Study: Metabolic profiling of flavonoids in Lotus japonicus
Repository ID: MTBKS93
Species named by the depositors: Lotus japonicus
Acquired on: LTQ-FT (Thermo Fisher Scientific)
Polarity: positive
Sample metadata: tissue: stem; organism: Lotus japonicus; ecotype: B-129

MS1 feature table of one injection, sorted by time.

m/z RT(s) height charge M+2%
550.8681 3340 3.9e3 - -
308.0005 3343 1.3e4 - -
843.8778 3343 7.9e3 - -
271.6650 3343 4.4e3 - -
1088.6791 3343 4.2e3 - -
275.4242 3343 3.9e3 - -
540.6120 3347 5.6e3 - -
406.4999 3347 4.4e3 - -
1118.6787 3351 9.7e3 - -
607.2642 3351 6.4e3 - -
1102.1993 3354 3.4e3 - -
1029.3902 3362 5.0e3 - -
367.5635 3364 5.2e3 - -
810.3751 3364 4.9e3 - -
819.9111 3364 3.4e3 - -
405.7110 3368 8.4e3 - -
1225.6306 3368 3.9e3 - -
309.9976 3377 1.6e4 - -
1124.6371 3377 8.8e3 - -
1217.5504 3377 5.4e3 - -
842.3485 3377 5.2e3 2 -
275.4261 3380 4.9e3 - -
1103.6315 3380 3.3e3 - -
1362.7592 3384 1.0e4 - -
420.9354 3384 5.0e3 - -
816.9460 3386 5.1e3 - -
812.9172 3386 3.6e3 - -
308.0001 3390 1.3e4 - -
1163.6581 3390 8.4e3 - -
1087.6771 3390 7.8e3 - -
562.3323 3390 3.9e3 - -
235.1813 3393 1.3e4 - -
